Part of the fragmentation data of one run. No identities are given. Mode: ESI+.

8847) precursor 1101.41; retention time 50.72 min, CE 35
485.15 15
647.40 23
648.47 10
665.28 100
666.38 22
892.31 11
1043.43 41
1044.44 17
1083.56 24
1084.49 13

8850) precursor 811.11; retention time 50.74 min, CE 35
665.80 6
680.06 46
681.02 9
722.52 12
727.97 6
736.58 100
737.48 18
788.09 16
793.15 6
801.71 6

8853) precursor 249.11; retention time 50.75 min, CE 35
101.04 6
114.93 32
117.04 10
173.01 100
174.00 6
175.02 7
230.95 6

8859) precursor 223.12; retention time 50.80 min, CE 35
207.08 100
208.06 19
209.02 9

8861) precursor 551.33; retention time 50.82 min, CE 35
210.21 5
211.22 10
324.22 100
325.34 22
386.09 6
438.25 9
446.25 5
485.81 5
494.98 25
542.30 5

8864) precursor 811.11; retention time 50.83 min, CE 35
665.84 7
666.61 7
680.07 42
681.04 10
722.60 9
736.59 100
737.53 18
788.12 18
793.55 6
801.71 5

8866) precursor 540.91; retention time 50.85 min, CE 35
404.68 13
456.20 21
482.68 9
491.36 97
492.17 9
497.78 12
509.61 91
510.34 45
525.77 100
526.77 18

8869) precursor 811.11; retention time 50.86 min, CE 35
666.25 5
667.16 5
680.00 31
680.99 8
722.71 12
736.58 100
737.40 12
788.93 4
793.00 6
801.83 7

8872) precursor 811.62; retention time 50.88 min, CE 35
666.01 8
680.06 39
681.01 8
722.66 11
736.61 100
737.64 15
787.89 8
788.63 9
793.14 6
801.80 12

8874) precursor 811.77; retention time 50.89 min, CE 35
666.14 14
680.16 63
681.11 13
722.66 15
736.48 100
737.10 75
738.03 8
788.13 27
793.61 10
801.80 17

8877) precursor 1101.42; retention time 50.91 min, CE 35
485.29 12
486.21 9
607.26 9
647.26 19
665.24 100
666.41 24
892.33 13
1043.35 34
1083.49 22
1084.62 12

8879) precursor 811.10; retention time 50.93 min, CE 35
666.11 10
680.15 43
681.09 10
722.62 11
736.62 100
737.59 15
787.86 9
788.60 9
793.44 5
801.72 4

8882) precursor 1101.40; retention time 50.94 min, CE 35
485.24 10
486.25 9
647.26 20
665.27 100
666.37 25
892.39 15
1043.39 33
1044.39 8
1083.57 21
1084.58 9

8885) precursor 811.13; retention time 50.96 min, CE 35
666.10 19
680.06 64
680.90 15
722.66 17
736.34 100
737.01 89
737.89 15
788.13 26
794.03 14
801.79 15

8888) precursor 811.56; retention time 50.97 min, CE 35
666.20 9
680.19 38
681.25 8
722.42 5
723.20 6
736.22 7
736.84 100
788.16 15
793.19 6
801.76 5

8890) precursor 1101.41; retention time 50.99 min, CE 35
485.29 13
486.22 10
607.27 9
647.35 25
665.31 100
666.36 18
892.41 14
1043.37 40
1083.53 25
1084.55 10

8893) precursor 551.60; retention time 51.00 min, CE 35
210.23 9
211.21 7
324.21 100
325.24 15
389.96 6
438.36 18
446.42 5
485.59 4
495.00 29
542.39 5

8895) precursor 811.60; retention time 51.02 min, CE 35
666.02 7
680.03 37
681.05 12
723.21 6
736.63 100
737.40 12
788.08 15
789.16 5
793.31 8
801.80 11

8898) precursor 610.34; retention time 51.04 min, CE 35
195.08 14
236.17 7
368.21 10
397.19 100
398.30 38
436.19 10
448.19 94
449.34 21
577.27 21
578.42 10

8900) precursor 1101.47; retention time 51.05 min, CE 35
485.30 13
486.27 9
607.24 10
647.28 18
665.27 100
666.25 19
892.34 15
1043.39 35
1083.46 20
1084.61 10

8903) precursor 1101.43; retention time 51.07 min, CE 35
485.25 15
486.21 10
607.30 9
647.33 21
665.25 100
666.34 25
892.40 13
1043.37 35
1083.45 23
1084.57 9

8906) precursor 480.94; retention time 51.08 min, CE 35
438.08 66
439.07 11
440.00 100
440.99 14
455.64 10
457.39 17

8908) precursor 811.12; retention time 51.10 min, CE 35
665.95 7
680.05 50
681.06 13
722.69 12
727.85 6
736.57 100
737.40 22
787.76 10
788.50 11
801.71 8

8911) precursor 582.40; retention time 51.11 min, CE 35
267.19 6
307.35 11
539.83 6
552.79 6
553.57 100
554.54 69
560.56 9
561.62 6
573.51 38
574.52 21

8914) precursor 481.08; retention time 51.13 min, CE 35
438.98 12
439.98 100
440.97 14
456.82 5
457.62 13
458.57 2

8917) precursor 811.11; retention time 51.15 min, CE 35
666.06 16
680.06 66
680.99 15
722.60 19
736.29 90
737.02 100
787.85 16
788.57 10
793.16 11
801.70 9

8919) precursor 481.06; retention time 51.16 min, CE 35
439.17 17
440.02 100
441.08 16
456.88 4
457.60 12
458.53 2

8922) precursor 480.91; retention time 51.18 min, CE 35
438.13 61
439.29 16
440.08 100
441.11 12
455.55 9
456.84 5
457.60 11

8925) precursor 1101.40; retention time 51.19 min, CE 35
485.35 12
486.29 9
607.34 9
647.30 20
665.30 100
666.38 14
892.33 15
1043.40 35
1083.56 23
1084.61 8

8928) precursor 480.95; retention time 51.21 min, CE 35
438.04 6
439.05 14
440.02 100
441.05 18
456.50 4
457.58 14

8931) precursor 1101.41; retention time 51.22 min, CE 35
486.30 11
607.35 11
647.31 24
648.44 10
665.30 100
666.25 27
892.44 19
1043.42 37
1083.53 21
1084.64 13

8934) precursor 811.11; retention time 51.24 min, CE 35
438.02 9
679.96 29
680.97 5
722.77 18
736.59 100
737.45 20
773.01 6
788.12 27
793.46 15
801.84 10

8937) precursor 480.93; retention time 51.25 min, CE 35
437.99 29
439.25 19
439.99 100
440.99 17
455.61 5
456.88 6
457.65 16

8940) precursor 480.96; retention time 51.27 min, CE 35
438.11 65
439.31 19
440.05 100
440.96 15
455.51 11
457.36 19

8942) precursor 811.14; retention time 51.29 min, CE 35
666.30 10
680.01 24
680.74 24
722.60 6
723.30 6
727.87 4
736.79 100
787.91 8
788.63 8
793.32 5

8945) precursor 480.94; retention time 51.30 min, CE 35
438.20 3
439.38 26
440.03 100
440.97 14
456.61 5
457.56 15

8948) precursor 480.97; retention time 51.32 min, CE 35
438.30 96
439.40 27
440.12 100
440.99 4
454.81 2
455.60 12
456.68 4
457.53 18

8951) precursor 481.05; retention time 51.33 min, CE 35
438.16 2
438.98 11
440.01 100
441.06 19
457.47 15

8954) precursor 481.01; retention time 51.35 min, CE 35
439.17 15
440.02 100
441.08 17
457.41 15
458.54 3

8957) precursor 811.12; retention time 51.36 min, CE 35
666.11 12
680.06 42
681.06 12
722.38 9
723.24 6
736.56 100
737.58 23
788.16 20
793.11 7
801.74 6

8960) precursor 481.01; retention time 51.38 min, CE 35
438.00 41
438.99 12
439.97 100
440.97 14
455.69 5
456.77 4
457.60 14

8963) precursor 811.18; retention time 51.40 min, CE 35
438.00 13
666.41 13
680.08 65
681.01 16
722.63 16
736.30 100
737.01 77
788.19 35
793.07 10
801.78 12

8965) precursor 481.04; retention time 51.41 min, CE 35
437.96 2
438.96 12
439.96 100
441.02 15
456.86 4
457.58 15

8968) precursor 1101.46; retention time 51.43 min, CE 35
485.27 12
486.20 11
607.25 15
647.40 15
665.30 100
666.32 29
892.41 16
1043.33 43
1083.48 13
1084.72 17

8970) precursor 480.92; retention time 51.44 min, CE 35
438.15 62
439.32 18
440.08 100
441.02 11
455.53 9
457.37 17

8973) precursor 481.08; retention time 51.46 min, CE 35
438.21 54
439.39 22
440.12 100
441.01 10
455.64 8
456.87 5
457.61 14

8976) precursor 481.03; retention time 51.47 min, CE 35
437.99 2
439.20 16
440.01 100
441.01 17
456.75 5
457.60 16
458.69 2

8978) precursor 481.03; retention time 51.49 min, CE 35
437.95 6
438.97 13
439.95 100
441.03 17
456.67 4
457.56 16

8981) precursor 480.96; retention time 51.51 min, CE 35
438.03 37
438.97 12
439.98 100
440.99 15
455.69 6
456.78 4
457.59 13

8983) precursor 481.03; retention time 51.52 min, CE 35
438.28 93
439.39 24
440.12 100
440.99 7
454.85 3
455.65 10
456.80 5
457.55 15

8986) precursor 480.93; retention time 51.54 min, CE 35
438.00 7
438.99 12
440.00 100
441.07 13
456.71 5
457.58 13

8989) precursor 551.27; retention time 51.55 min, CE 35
210.23 9
211.22 7
243.00 4
324.22 100
325.17 12
389.90 5
438.07 12
438.77 6
495.03 23
542.51 5

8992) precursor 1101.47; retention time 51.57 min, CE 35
485.27 10
486.23 10
647.21 25
665.27 100
666.30 30
892.43 10
1043.39 36
1044.44 16
1083.62 21
1084.68 11

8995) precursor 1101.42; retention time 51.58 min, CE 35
485.33 14
486.25 9
607.31 9
647.28 20
665.30 100
666.33 20
892.29 15
1043.38 40
1083.56 27
1084.56 10

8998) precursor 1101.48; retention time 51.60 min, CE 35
486.30 17
515.26 11
536.25 15
647.07 16
665.28 100
666.23 25
746.14 11
892.23 19
1043.51 29
1083.51 23

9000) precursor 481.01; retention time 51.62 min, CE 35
439.13 14
440.03 100
441.10 17
456.86 5
457.62 14

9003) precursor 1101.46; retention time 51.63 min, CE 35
485.11 10
647.38 27
648.51 8
665.26 100
666.39 18
892.37 16
1043.36 34
1044.36 15
1083.69 16
1084.65 11

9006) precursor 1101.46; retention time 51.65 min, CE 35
485.33 12
486.25 9
607.34 11
647.34 20
665.27 100
666.28 10
892.36 14
1043.40 38
1083.60 23
1084.58 7

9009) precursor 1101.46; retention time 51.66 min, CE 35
485.33 11
486.27 8
607.33 9
647.31 22
665.26 100
666.23 11
891.51 7
892.45 13
1043.39 37
1083.59 23

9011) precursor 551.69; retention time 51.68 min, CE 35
210.12 8
211.22 6
324.26 100
325.24 18
389.95 7
438.31 15
485.61 4
494.77 20
495.51 14
542.51 9

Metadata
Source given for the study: Lotus japonicus
Mass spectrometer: LTQ-FT (Thermo Fisher Scientific)
Sample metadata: organism: Lotus japonicus; ecotype: MG-20; tissue: stem
Study: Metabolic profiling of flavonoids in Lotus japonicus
